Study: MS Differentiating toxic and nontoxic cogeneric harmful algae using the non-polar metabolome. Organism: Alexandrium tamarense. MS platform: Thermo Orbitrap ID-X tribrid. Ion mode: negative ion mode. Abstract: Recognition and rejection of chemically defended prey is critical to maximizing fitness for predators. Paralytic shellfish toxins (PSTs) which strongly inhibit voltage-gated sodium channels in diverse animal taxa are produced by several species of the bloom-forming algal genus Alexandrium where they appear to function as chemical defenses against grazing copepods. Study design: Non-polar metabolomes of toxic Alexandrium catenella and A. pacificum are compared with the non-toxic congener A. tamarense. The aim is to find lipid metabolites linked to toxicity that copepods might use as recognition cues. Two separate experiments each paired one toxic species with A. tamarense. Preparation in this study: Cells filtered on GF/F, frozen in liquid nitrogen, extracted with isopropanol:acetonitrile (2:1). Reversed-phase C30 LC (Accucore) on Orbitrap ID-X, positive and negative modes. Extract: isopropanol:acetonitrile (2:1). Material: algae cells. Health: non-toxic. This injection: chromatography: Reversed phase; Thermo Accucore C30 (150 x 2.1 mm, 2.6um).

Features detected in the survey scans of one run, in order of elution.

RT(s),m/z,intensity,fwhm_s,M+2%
283,733.574,9.1e5,6,-
283,566.478,6.2e5,4,-
283,1039.566,5.5e5,5,-
283,1074.621,3.5e5,6,33
283,1110.965,3.5e5,4,28
283,754.563,3.4e5,5,-
283,673.520,2.5e5,4,-
283,703.527,2.4e5,6,-
283,1337.097,2.3e5,4,48
283,1243.019,1.7e5,4,-
283,844.675,1.7e5,9,-
283,1656.161,1.7e5,4,106
283,1097.880,4.8e5,3,26
283,951.513,4.2e5,5,-
283,704.547,4.2e5,5,-
283,669.436,3.1e5,5,-
283,1123.878,2.3e5,3,-
284,1366.061,3.9e5,3,-
284,937.611,3.6e5,4,-
284,1365.057,2.8e5,4,-
284,685.527,2.5e5,10,-
284,646.472,2.3e5,5,-
284,1391.073,1.6e5,3,-
285,829.521,3.0e5,6,-
285,960.916,2.6e5,3,-
285,959.913,2.5e5,4,-
285,565.456,2.0e5,6,-
285,507.443,1.9e5,6,-
285,920.649,1.8e5,5,-
285,1173.911,1.6e5,3,-
286,611.446,7.8e5,6,-
286,843.614,2.2e5,14,-
286,514.460,2.8e5,6,-
287,924.657,1.1e6,6,20
287,1161.976,1.1e6,4,36
287,893.630,2.4e5,6,-
287,1080.514,1.8e5,6,-
287,654.531,7.9e5,5,-
287,699.476,7.6e5,6,-
287,684.524,5.9e5,8,-
287,1007.612,3.8e5,7,26
287,649.614,3.7e5,8,-
287,867.545,3.3e5,5,-
287,789.529,2.9e5,5,33
287,1085.945,2.9e5,4,28
287,634.477,1.9e5,6,-
287,665.536,1.8e5,3,-
287,1007.913,1.8e5,4,-
288,676.484,1.1e6,6,-
288,686.477,5.4e5,4,35
288,855.537,5.3e5,6,-
288,963.627,3.9e5,6,27
288,841.656,3.7e5,8,-
288,1124.661,2.6e5,5,-
288,1249.943,1.7e5,4,43
288,752.516,6.5e5,6,-
288,917.544,5.6e5,4,21
288,830.592,4.2e5,5,-
288,627.464,3.1e5,5,-
288,823.482,2.2e5,6,-
288,754.464,1.8e5,4,-
289,633.473,5.0e5,5,-
289,853.620,4.8e5,5,23
289,769.547,4.2e5,6,-
289,745.468,2.4e5,6,-
289,563.504,2.1e5,12,-
289,590.515,1.7e5,5,-
289,867.672,1.7e5,8,-
289,567.510,1.6e5,4,-
289,975.955,6.7e5,4,37
289,979.667,5.9e5,4,29
289,845.630,3.2e5,5,-
289,1111.961,2.7e5,3,38
289,663.630,2.4e5,7,-
289,693.640,1.8e5,8,-
290,659.489,1.0e6,4,9
290,791.652,8.3e5,5,12
290,842.555,7.3e5,4,-
290,779.547,4.5e5,4,-
290,844.571,4.3e5,4,17
290,549.490,3.0e5,4,-
290,513.457,2.9e5,4,-
290,626.492,2.2e5,4,-
290,1067.647,2.1e5,4,-
290,820.317,1.9e5,5,-
290,1275.958,1.8e5,4,-
290,998.514,1.7e5,4,-
290,581.457,9.0e5,4,-
290,555.441,6.2e5,6,-
290,661.614,3.2e5,7,-
290,649.460,2.7e5,4,44
290,493.464,2.3e5,8,-
290,1301.974,2.2e5,4,-
291,689.500,4.3e5,5,-
291,895.646,4.1e5,6,25
291,637.461,1.8e5,5,-
292,621.582,1.1e6,6,11
292,773.557,1.8e5,9,-
292,825.566,8.0e5,5,29
292,677.515,7.6e5,4,17
292,857.522,3.5e5,5,-
292,971.569,1.7e5,4,-
293,785.536,4.8e5,5,-
293,845.688,3.8e5,6,-
293,771.484,3.5e5,6,-
293,248.961,2.2e5,8,-
293,989.469,1.7e5,5,59
293,829.544,4.3e5,4,-
293,775.507,2.6e5,6,27
293,949.572,2.3e5,4,-
294,341.004,1.8e5,25,-
295,750.529,5.8e5,5,13
295,606.510,4.1e5,6,-
295,967.508,2.2e5,5,-
296,625.552,5.1e5,4,-
296,810.276,4.7e5,5,-
296,159.975,3.9e5,4,-
297,624.521,7.3e5,5,-
297,614.492,2.7e5,3,-
297,1107.703,2.5e5,4,-
297,991.631,2.3e5,16,-
297,844.532,1.8e5,4,-
297,652.484,5.7e5,5,-
297,829.522,2.5e5,5,-
298,170.833,2.5e5,4,-
298,609.473,1.9e5,4,-
298,627.464,4.1e5,5,-
298,666.531,2.7e5,5,-
298,983.540,2.5e5,4,-
298,957.524,2.0e5,6,-
298,870.548,1.9e5,5,-
298,1285.763,1.8e5,4,-
299,699.476,4.4e5,6,-
299,1033.555,3.7e5,4,-
299,700.479,3.3e5,6,30
299,673.460,2.4e5,7,-
299,830.636,2.4e5,5,-
299,683.489,4.0e5,7,-
299,843.672,3.0e5,7,22
299,945.662,2.9e5,12,-
299,692.547,2.5e5,6,-
299,887.475,1.9e5,3,-
299,1011.571,1.7e5,6,-
300,855.537,1.1e6,6,17
300,709.505,4.9e5,7,15
300,629.499,2.3e5,7,-
300,703.563,2.2e5,6,-
300,693.640,1.7e5,17,-
300,923.525,2.8e5,6,-
300,674.536,2.4e5,10,-
300,1576.107,2.1e5,4,58
300,654.531,2.0e5,6,-
301,679.624,2.7e5,20,-
301,987.534,1.9e5,7,-
301,823.483,1.9e5,4,-
301,507.479,1.9e5,13,-
302,728.500,5.3e5,7,-
302,752.516,3.8e5,5,-
302,726.500,3.3e5,7,-
302,650.617,1.7e5,14,-
302,664.633,1.6e5,9,-
302,955.667,7.6e5,5,22
302,739.516,1.9e5,10,-
302,1149.365,1.6e5,4,-
303,661.614,2.5e5,10,-
303,989.713,1.9e5,7,-
303,341.145,1.7e5,11,-
303,621.582,8.5e5,16,-
303,563.504,2.7e5,8,-
303,879.636,2.6e5,6,-
303,663.629,2.5e5,16,-
303,1025.550,1.9e5,6,-
304,814.560,2.9e5,6,-
304,717.527,2.5e5,6,-
304,880.639,2.5e5,3,-
304,847.646,2.5e5,5,-
304,1325.975,1.8e5,3,-
304,655.515,1.1e6,4,11
304,706.563,6.0e5,5,13
304,999.534,5.1e5,7,28
304,1069.663,3.5e5,5,31
304,817.599,2.4e5,5,-
304,1273.981,2.3e5,4,33
304,1039.566,2.2e5,4,-
304,773.467,2.0e5,5,-
304,946.665,1.9e5,13,-
304,645.486,1.7e5,5,-
305,635.598,4.0e5,6,-
305,793.599,3.0e5,4,-
305,649.460,2.5e5,2,-
305,681.531,2.0e5,5,-
305,716.524,6.6e5,6,-
305,1301.974,4.8e5,4,29
305,677.584,4.6e5,6,-
305,605.587,3.6e5,5,-
305,988.710,2.6e5,8,-
305,705.640,1.9e5,18,-
305,755.547,1.7e5,5,-
305,871.646,1.6e5,6,-
306,801.565,1.0e6,5,-
306,771.484,5.9e5,6,13
306,818.592,3.4e5,5,-
306,843.615,2.9e5,6,-
306,651.520,2.8e5,4,-
306,248.961,2.8e5,8,-
306,662.536,2.7e5,5,-
306,994.650,2.6e5,13,-
306,993.646,2.5e5,14,-
306,698.540,2.0e5,5,-
307,1173.292,4.6e5,4,86
307,981.524,1.1e6,4,17
307,639.484,5.3e5,4,-
307,921.662,2.2e5,6,-
307,1005.635,2.2e5,4,-
307,1327.990,1.8e5,3,-
308,789.625,5.2e5,6,20
308,293.176,4.2e5,47,-
308,703.599,4.0e5,4,14
308,685.505,3.9e5,4,-
308,675.476,1.9e5,4,-
308,799.483,1.8e5,4,-
308,844.607,5.1e5,4,14
308,299.099,4.9e5,27,-
308,797.500,2.5e5,3,-
308,781.563,2.2e5,10,-
309,779.652,8.5e5,4,11
309,728.516,4.1e5,6,-
309,345.104,2.3e5,26,-
309,291.008,1.7e5,14,-
310,660.488,7.9e5,6,-
310,801.523,1.7e5,5,-
310,774.465,1.6e5,4,-
310,805.668,8.3e5,5,14
310,811.552,3.2e5,6,-
310,855.559,2.7e5,5,-
310,1080.698,2.1e5,4,-
310,759.551,1.9e5,4,-
311,613.331,2.0e5,4,-
311,652.484,1.9e5,4,-
312,653.480,8.0e5,4,12
312,1227.670,7.9e5,5,36
312,627.465,6.9e5,4,-
312,831.572,2.2e5,3,-
312,626.466,1.6e5,7,-
313,785.566,9.1e5,5,14
313,753.556,3.8e5,3,35
313,695.503,2.9e5,3,-
313,719.656,2.8e5,18,-
313,686.503,2.5e5,6,-
313,613.832,2.1e5,6,-
313,699.568,1.9e5,4,-
313,817.504,1.9e5,3,-
313,577.520,1.9e5,12,-
313,1436.166,1.8e5,3,-
313,584.525,6.5e5,5,-
313,749.534,4.2e5,5,-
313,853.554,2.0e5,4,-
314,971.678,2.7e5,6,-
314,731.594,2.2e5,4,-
314,511.485,2.0e5,4,-
314,620.526,1.7e5,4,-
314,873.625,1.6e5,4,-
314,665.500,9.5e5,4,-
314,1253.974,7.2e5,4,35
314,800.553,3.3e5,4,-
314,795.615,2.8e5,4,-
314,571.497,2.7e5,4,29
314,537.490,2.4e5,4,-
314,1115.608,2.4e5,6,50
314,843.615,2.3e5,4,-
314,844.571,1.6e5,4,-
314,1050.582,1.6e5,3,-
315,845.630,4.6e5,6,-
315,625.460,3.7e5,4,-
315,1225.981,3.4e5,3,38
315,819.615,2.6e5,4,-
315,638.536,2.3e5,4,-
315,1039.565,2.1e5,4,-
315,507.479,1.8e5,3,-
315,1023.448,1.7e5,7,-
315,1252.977,1.6e5,4,-
315,855.636,6.5e5,4,23
315,255.233,3.2e5,3,-
315,580.494,2.0e5,4,-
315,667.515,1.9e5,3,-
316,983.539,5.2e5,4,24
316,1279.973,4.6e5,4,34
316,622.541,2.9e5,4,-
316,1626.110,2.7e5,4,95
316,1023.518,2.4e5,2,-
316,1490.058,2.4e5,3,84
316,1025.550,2.1e5,4,-
316,706.563,1.7e5,4,-
316,782.525,8.6e5,4,17
316,658.518,7.9e5,4,33
316,736.535,5.5e5,4,-
317,1577.079,9.7e5,4,85
317,747.484,7.7e5,5,-
317,997.519,4.0e5,6,23
317,1542.024,3.6e5,3,-
317,951.514,3.4e5,8,-
317,858.548,2.5e5,4,-
317,685.537,1.8e5,6,-
318,943.501,9.8e5,5,48
318,1699.093,3.8e5,5,70
318,173.435,3.7e5,2,-
318,1041.509,2.6e5,6,-
318,764.581,2.3e5,6,-
318,1027.494,2.0e5,6,-
318,1684.082,2.0e5,3,58
318,1085.499,1.9e5,4,-
318,170.833,1.8e5,7,-
318,1836.061,3.3e5,4,91
318,970.524,2.2e5,2,-
318,1736.105,1.9e5,5,-
319,1067.507,7.5e5,4,35
319,1725.109,7.2e5,4,73
319,1570.038,6.7e5,4,65
319,1382.771,2.8e5,4,-
319,1132.826,2.5e5,6,-
319,664.309,1.9e5,3,-
320,705.512,5.4e5,6,-
320,801.565,4.1e5,5,-
321,884.564,3.6e5,6,-
321,1517.057,3.3e5,4,82
321,1696.086,2.4e5,3,96
321,1479.042,5.9e5,3,50
321,628.552,3.3e5,7,-
321,598.497,2.6e5,4,-
321,722.503,2.2e5,3,-
321,1059.715,1.8e5,6,-
321,844.608,1.7e5,4,-
321,785.566,1.7e5,3,-
321,831.559,1.7e5,3,-
321,1593.041,1.7e5,2,-
322,694.563,1.0e6,4,10
322,775.558,5.9e5,5,-
322,845.630,3.9e5,5,-
322,819.615,3.3e5,4,-
322,560.481,3.3e5,5,35
322,1354.006,3.2e5,5,64
322,676.513,2.3e5,4,-
322,796.503,1.9e5,5,-
323,905.652,1.1e6,4,21
323,800.626,1.0e6,5,17
323,797.500,6.9e5,5,13
323,787.552,5.2e5,3,-
323,985.535,2.9e5,4,-
323,1380.004,2.2e5,4,41
323,880.639,2.0e5,4,-
323,781.563,2.0e5,6,-
323,580.530,1.7e5,2,-
323,799.482,4.7e5,6,-
323,719.656,2.4e5,4,-
323,694.524,2.1e5,3,-
323,649.614,1.9e5,17,-
323,1043.584,1.8e5,4,-
324,1121.934,5.3e5,4,34
324,255.233,4.5e5,4,-
324,667.515,3.1e5,4,-
324,846.634,3.0e5,6,-
324,929.493,2.9e5,6,26
324,879.636,2.2e5,6,-
324,527.433,2.2e5,4,-
324,616.507,2.1e5,4,-
324,675.476,1.1e6,6,35
324,797.630,2.4e5,7,-
324,923.508,2.0e5,4,-
324,1405.954,1.9e5,3,73
324,1157.752,1.7e5,10,-
325,869.561,4.8e5,6,22
325,1037.512,4.3e5,4,25
325,991.506,3.7e5,6,-
325,1276.893,3.2e5,4,-
325,959.496,2.7e5,4,55
325,800.485,2.6e5,7,-
325,159.975,2.2e5,10,-
325,1044.585,1.9e5,7,-
325,508.446,1.7e5,3,-
325,1007.865,5.5e5,4,31
325,779.725,4.7e5,7,22
325,507.443,2.6e5,5,-
325,1147.950,1.9e5,3,-
326,1352.029,8.0e5,4,41
326,947.678,5.6e5,7,-
326,897.662,4.7e5,9,24
326,173.435,2.7e5,9,-
326,170.833,2.4e5,6,-
326,1013.550,1.8e5,6,-
326,594.510,1.6e5,5,-
326,1636.046,9.6e5,4,82
326,791.545,6.8e5,5,31
326,743.583,2.6e5,6,-
326,1608.051,1.7e5,3,-
326,674.536,1.7e5,4,-
326,453.395,1.7e5,5,-
327,952.546,1.1e6,4,20
327,367.358,6.7e5,7,-
327,1306.903,6.3e5,4,25
327,986.540,4.4e5,7,-
